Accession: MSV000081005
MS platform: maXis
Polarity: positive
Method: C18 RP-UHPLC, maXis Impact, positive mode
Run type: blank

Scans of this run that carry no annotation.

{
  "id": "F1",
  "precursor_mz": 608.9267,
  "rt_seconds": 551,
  "mass_to_charge": [87.0464,117.0936,145.0903,175.1384,200.9582,203.1324,255.2395,283.2714,284.2756,311.3053,417.2545,493.4002,523.3756,561.3923,588.3989,588.8947,607.3934],
  "abundance": [100,8,10,14,14,15,11,50,15,13,8,8,13,19,13,9,31]
}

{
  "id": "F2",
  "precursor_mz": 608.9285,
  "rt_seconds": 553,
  "mass_to_charge": [87.0469,88.0493,117.0955,145.0914,175.1372,200.9600,203.1350,255.2404,283.2706,284.2769,311.3037,417.2567,533.3484,559.3847,561.3878,588.4024,588.8965,607.3638],
  "abundance": [100,7,7,10,9,6,5,6,33,9,14,5,8,6,6,4,8,6]
}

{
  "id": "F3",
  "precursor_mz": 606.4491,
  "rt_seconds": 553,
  "mass_to_charge": [87.0468,88.0499,117.0952,145.0935,175.1394,203.1373,233.1815,283.2744,311.3057,417.2640,475.3159,561.3912,603.4328,604.3630,604.4269],
  "abundance": [100,8,12,5,8,13,7,15,7,6,8,14,15,12,7]
}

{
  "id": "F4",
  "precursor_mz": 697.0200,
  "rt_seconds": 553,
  "mass_to_charge": [117.0948,175.1381,186.1334,233.1825,291.2252,311.3091,389.2623,695.4775],
  "abundance": [100,74,22,24,25,17,12,17]
}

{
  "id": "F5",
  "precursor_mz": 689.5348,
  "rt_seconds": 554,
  "mass_to_charge": [117.0950,131.0380,175.1386,177.1174,331.3151,367.2854,522.9286,523.3887,523.4252,523.9236,525.4158,686.4852,686.9706,687.4730,689.5342],
  "abundance": [11,5,4,4,11,6,6,4,18,9,5,12,6,5,100]
}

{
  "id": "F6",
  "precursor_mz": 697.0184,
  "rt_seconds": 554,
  "mass_to_charge": [59.0524,117.0940,158.9684,175.1397,186.1320,233.1803,255.1687,291.2319,371.2544,429.2943,487.3365,563.3892,621.4315,679.4784,695.4871],
  "abundance": [15,100,12,97,25,27,12,13,16,12,13,11,14,13,11]
}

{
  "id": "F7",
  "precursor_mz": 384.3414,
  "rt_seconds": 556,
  "mass_to_charge": [92.0553,129.0511,130.0514,145.0499,324.3358,327.1885,344.3419,381.3415,382.3424,382.4577,384.3394],
  "abundance": [11,3,4,4,4,3,4,6,9,5,100]
}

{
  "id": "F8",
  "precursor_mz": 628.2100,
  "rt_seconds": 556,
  "mass_to_charge": [73.0491,149.0491,167.0621,223.0708,224.0719,225.0503,226.0518,267.0097,281.0597,285.0177,286.0188,287.0164,297.0921,298.0917,299.0707,300.0713,301.0692,303.0298,341.0272,355.0797,356.0806,357.0775,359.0376,360.0384,361.0373,371.1121,372.1114,373.1013,429.1006,430.0993,445.1301],
  "abundance": [5,6,8,52,13,20,4,4,6,30,9,5,10,3,46,12,7,5,5,100,33,21,23,9,4,30,9,7,9,4,5]
}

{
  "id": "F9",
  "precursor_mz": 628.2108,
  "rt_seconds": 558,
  "mass_to_charge": [73.0491,91.0603,149.0500,167.0615,223.0706,224.0717,225.0507,226.0499,267.0073,281.0590,285.0180,286.0186,287.0168,297.0910,299.0707,300.0709,301.0682,303.0291,341.0277,355.0804,356.0809,357.0787,358.0779,359.0388,360.0393,361.0367,371.1123,372.1125,373.0998,429.1003,430.1047,445.1341],
  "abundance": [8,6,6,9,60,13,24,5,6,10,38,9,5,9,54,13,8,4,4,100,33,17,4,25,8,5,25,8,7,9,4,3]
}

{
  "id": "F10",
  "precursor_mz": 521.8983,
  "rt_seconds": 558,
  "mass_to_charge": [115.1155,117.0935,173.1598,199.1759,429.2907,505.3440,507.4294],
  "abundance": [43,22,100,18,44,20,21]
}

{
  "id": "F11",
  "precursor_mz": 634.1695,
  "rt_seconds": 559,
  "mass_to_charge": [73.0471,167.0621,223.0718,224.0718,225.0674,226.0690,227.0455,227.0685,228.0491,282.0567,283.0566,285.0191,286.0200,287.0180,288.0177,299.0720,300.0707,301.0700,302.0698,309.2898,355.0801,356.0817,357.0794,358.0780,359.0780,360.0386,360.0795,361.0339,362.0357,372.1118,373.1089,374.1103,431.0999,432.0974,551.4080,634.1667],
  "abundance": [10,11,60,43,51,25,15,13,10,16,10,26,24,45,15,29,57,50,19,13,38,76,100,96,34,21,11,24,22,16,28,23,11,17,22,71]
}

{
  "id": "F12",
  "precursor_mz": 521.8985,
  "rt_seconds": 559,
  "mass_to_charge": [59.0501,115.1161,117.0946,173.1591,199.1780,233.1834,369.2708,505.3392,507.4308],
  "abundance": [17,58,40,100,15,18,27,17,19]
}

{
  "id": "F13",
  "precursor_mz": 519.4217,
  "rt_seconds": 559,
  "mass_to_charge": [81.0340,115.1154,117.0948,173.1587,175.1357,199.1753,249.1381,311.2281,387.2815,505.3515,516.3715,517.2913,517.3558],
  "abundance": [16,58,81,100,20,23,22,20,17,23,17,19,30]
}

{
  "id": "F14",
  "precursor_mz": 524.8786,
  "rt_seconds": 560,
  "mass_to_charge": [81.0350,115.1155,173.1577,174.1627,369.2698,507.4260,509.4136,523.3766,524.8782],
  "abundance": [2,4,5,3,2,2,2,2,100]
}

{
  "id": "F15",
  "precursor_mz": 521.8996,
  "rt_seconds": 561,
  "mass_to_charge": [115.1157,117.0947,173.1600,174.1578,175.1413,231.2024,233.1808,311.2242,369.2759,371.2513,387.2831,389.2593,427.3085,447.3048,507.4273],
  "abundance": [70,41,100,10,15,16,13,11,15,15,21,18,16,13,9]
}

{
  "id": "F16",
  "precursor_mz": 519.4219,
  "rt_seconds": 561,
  "mass_to_charge": [115.1165,117.0948,173.1597,174.1611,231.2012,233.1860,311.2274,349.1317,369.2746,371.2543,405.1936,447.3089,487.3362,505.3493,516.3747,517.3028],
  "abundance": [50,46,100,9,13,10,10,10,10,12,11,12,10,12,10,11]
}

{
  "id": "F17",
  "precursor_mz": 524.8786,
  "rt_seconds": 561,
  "mass_to_charge": [115.1146,133.0894,173.1578,244.9712,387.2866,429.2911,505.3470,507.4272,508.4299,522.6218,523.3743,524.8788],
  "abundance": [3,2,7,2,3,2,2,4,2,3,2,100]
}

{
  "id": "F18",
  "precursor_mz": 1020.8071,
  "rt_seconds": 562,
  "mass_to_charge": [87.0476,99.0816,101.1010,115.1150,116.1213,117.0949,173.1590,174.1647,175.1401,231.2025,232.2027,289.2457,291.2288,1020.8016],
  "abundance": [8,6,6,72,4,20,100,8,13,25,5,5,4,49]
}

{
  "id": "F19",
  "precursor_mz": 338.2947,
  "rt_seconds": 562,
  "mass_to_charge": [134.1009,135.1047,266.1986,267.2062,268.2096,338.2949],
  "abundance": [25,2,3,6,1,100]
}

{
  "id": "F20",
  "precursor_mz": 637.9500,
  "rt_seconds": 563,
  "mass_to_charge": [81.0331,85.1042,87.0463,88.0484,99.0836,115.0776,117.0948,145.0901,175.1386,203.1349,233.1851,261.1800,283.2727,284.2725,309.2914,310.2895,311.2982,359.2106,399.2419,417.2576,475.2996,533.3439,617.4188,617.9330,635.4339],
  "abundance": [5,7,100,9,5,7,19,7,9,39,6,10,19,5,9,4,5,5,5,4,6,5,11,8,7]
}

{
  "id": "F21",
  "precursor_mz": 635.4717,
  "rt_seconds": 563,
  "mass_to_charge": [80.9513,87.0468,88.0517,99.0803,117.0969,175.1393,200.1275,203.1347,233.1813,261.1763,283.2694,294.9484,309.2890,341.2038,357.0806,417.2561,475.3038,591.3849,633.1699,633.4590],
  "abundance": [4,100,4,4,10,12,5,10,7,3,10,4,5,3,4,6,4,3,4,5]
}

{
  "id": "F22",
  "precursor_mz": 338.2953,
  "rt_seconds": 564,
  "mass_to_charge": [134.1010,135.1039,266.1991,267.2065,268.2103,338.2951],
  "abundance": [29,3,4,7,1,100]
}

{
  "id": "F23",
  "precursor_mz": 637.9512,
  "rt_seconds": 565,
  "mass_to_charge": [87.0466,88.0490,89.0627,99.0814,117.0932,133.0922,145.0928,157.1283,175.1387,200.1298,203.1362,226.9613,261.1807,283.2723,309.2879,341.2053,417.2697,475.3013,534.3506,591.3834,617.4320,617.9260,635.4390,636.4359],
  "abundance": [100,4,4,4,13,3,10,6,9,6,10,4,5,9,7,5,4,5,3,4,5,8,13,6]
}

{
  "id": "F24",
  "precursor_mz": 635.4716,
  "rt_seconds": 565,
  "mass_to_charge": [87.0464,99.0836,117.0946,133.0911,139.0708,145.0919,175.1383,203.1347,204.1367,226.9574,229.1503,261.1773,283.2764,309.2867,311.3032,341.2010,417.2587,475.3040,633.1521,633.4392],
  "abundance": [100,8,16,5,5,9,8,17,4,7,9,5,12,10,5,8,6,5,5,7]
}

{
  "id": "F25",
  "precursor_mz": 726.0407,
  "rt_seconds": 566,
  "mass_to_charge": [87.0467,115.0784,117.0949,118.1004,146.1158,157.1085,157.1274,175.1387,186.1324,215.1506,233.1816,234.1834,291.2054,291.2291,313.2101,338.2880,371.2473,389.2668,393.3084,429.2933,723.5133],
  "abundance": [13,7,100,11,10,8,11,70,18,11,32,8,10,10,14,8,10,8,16,9,19]
}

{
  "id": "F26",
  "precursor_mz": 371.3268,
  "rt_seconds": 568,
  "mass_to_charge": [83.0518,101.0631,102.0659,111.0480,112.0489,129.0587,130.0617,147.0700],
  "abundance": [12,91,10,83,4,100,8,25]
}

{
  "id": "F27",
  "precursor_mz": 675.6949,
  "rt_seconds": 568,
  "mass_to_charge": [97.1064,100.0794,111.1204,121.1061,123.1215,128.1104,135.1201,142.1254,157.1309,212.2066,226.2259,240.2426,282.2874,303.3207,304.3180,321.3265,322.3282,338.2921,338.3523,339.3554,393.3092,551.4086,673.5517],
  "abundance": [6,5,12,6,4,8,6,6,5,8,6,5,8,9,6,18,7,7,100,22,9,15,6]
}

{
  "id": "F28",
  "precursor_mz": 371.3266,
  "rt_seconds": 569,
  "mass_to_charge": [83.0521,101.0627,102.0661,111.0471,112.0493,129.0588,130.0615,147.0702],
  "abundance": [12,93,5,69,5,100,7,24]
}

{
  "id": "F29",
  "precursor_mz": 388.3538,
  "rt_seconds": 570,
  "mass_to_charge": [71.0886,83.0518,101.0626,102.0658,111.0472,112.0513,129.0589,130.0620,147.0702,149.0280],
  "abundance": [3,7,75,6,70,5,100,13,26,20]
}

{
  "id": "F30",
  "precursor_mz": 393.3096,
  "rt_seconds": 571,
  "mass_to_charge": [149.0277,150.0329,281.1817,282.1841,393.3097],
  "abundance": [10,1,9,1,100]
}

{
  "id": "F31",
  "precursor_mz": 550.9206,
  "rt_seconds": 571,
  "mass_to_charge": [99.0815,115.1142,116.1219,117.0942,173.1586,174.1618,175.1384,231.1995,233.1807,299.0774,355.0818,369.2712,370.2777,371.2527,393.3029,427.3079,429.2945,445.3356,549.4167],
  "abundance": [7,34,7,39,100,8,16,21,23,9,9,9,7,7,11,6,15,9,9]
}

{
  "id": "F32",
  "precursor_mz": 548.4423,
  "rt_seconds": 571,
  "mass_to_charge": [89.0605,115.1142,117.0938,173.1588,174.1608,175.1398,231.2038,233.1829,369.2650,371.2536,371.2869,372.3066,387.2799,429.2986,545.4153,546.3938,546.4354],
  "abundance": [8,63,43,100,9,25,19,29,13,8,9,7,11,10,10,7,7]
}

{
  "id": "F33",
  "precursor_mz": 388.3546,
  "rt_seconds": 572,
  "mass_to_charge": [71.0873,83.0532,101.0630,111.0477,112.0526,129.0586,130.0613,147.0693,149.0277],
  "abundance": [5,5,72,48,4,100,5,21,30]
}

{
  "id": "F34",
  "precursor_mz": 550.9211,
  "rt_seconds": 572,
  "mass_to_charge": [59.0522,81.0341,87.0451,89.0618,115.0816,115.1153,116.1192,117.0943,173.1588,174.1620,175.1365,231.2058,232.2085,233.1831,299.0704,311.2261,369.2702,371.2532,387.2786,393.3125,427.3150,429.2972,447.3002,485.3583],
  "abundance": [8,6,5,5,9,53,7,31,100,6,6,15,6,9,5,6,9,11,10,6,7,14,5,7]
}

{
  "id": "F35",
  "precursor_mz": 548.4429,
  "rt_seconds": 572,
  "mass_to_charge": [59.0501,101.0987,115.0792,115.1154,116.1170,117.0948,157.1282,173.1596,174.1631,175.1382,216.9321,231.2062,233.1827,255.1638,291.2288,311.2251,331.2170,369.2713,371.2536,371.2871,387.2834,427.3192,429.2911,487.3486,503.3611,505.3460,545.4164,546.3785,546.4342],
  "abundance": [10,6,6,59,5,28,5,100,5,16,5,8,15,4,4,10,4,5,8,6,5,4,9,4,5,4,7,5,4]
}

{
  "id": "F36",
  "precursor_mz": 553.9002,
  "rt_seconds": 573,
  "mass_to_charge": [89.0612,90.9797,115.0776,115.1158,117.0948,133.0900,158.9697,173.1592,185.1204,223.0690,255.1629,311.2280,313.2063,355.0820,369.2719,371.2482,393.3111,427.3180,429.2927,505.3436,543.4042,545.3767,551.4093,553.9001],
  "abundance": [1,1,1,4,1,1,1,8,3,2,1,1,1,1,2,2,2,2,1,1,1,1,1,100]
}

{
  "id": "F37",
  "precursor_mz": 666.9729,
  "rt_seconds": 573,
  "mass_to_charge": [81.0328,87.0472,117.0941,145.0902,157.1280,175.1384,200.1293,203.1356,233.1813,261.1788,319.2206,339.2394,341.1966,359.2155,393.3081,417.2562,457.2885,591.3895,646.4446,646.9510],
  "abundance": [4,100,19,11,4,4,4,23,6,10,3,5,4,4,6,7,5,4,9,7]
}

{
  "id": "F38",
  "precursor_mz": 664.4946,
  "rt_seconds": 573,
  "mass_to_charge": [87.0469,117.0951,145.0900,175.1396,200.1283,203.1344,233.1847,261.1806,341.2028,393.3059,417.2547,591.3856,646.4443,661.5118,662.4837],
  "abundance": [100,12,7,9,4,21,6,6,5,4,4,4,7,3,4]
}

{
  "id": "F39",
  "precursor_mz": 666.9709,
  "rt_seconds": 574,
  "mass_to_charge": [81.0335,87.0466,88.0489,99.0838,117.0944,145.0899,157.1276,175.1399,203.1350,233.1803,261.1771,339.2327,341.2031,359.2149,393.3069,417.2602,475.2948,507.4330,646.4418,646.9447],
  "abundance": [7,100,4,6,12,8,4,8,15,5,6,5,3,3,3,6,3,4,5,6]
}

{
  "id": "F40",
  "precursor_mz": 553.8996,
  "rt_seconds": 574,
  "mass_to_charge": [59.0493,80.9508,81.0333,87.0469,115.1156,117.0953,133.0908,173.1596,174.1627,223.0716,311.2304,355.0818,369.2710,371.2560,387.2821,393.3084,427.3162,429.2970,447.3007,487.3438,505.3536,543.3990,552.3778,553.8995],
  "abundance": [1,1,2,2,5,1,2,7,1,1,1,1,2,2,1,1,2,1,1,1,1,1,1,100]
}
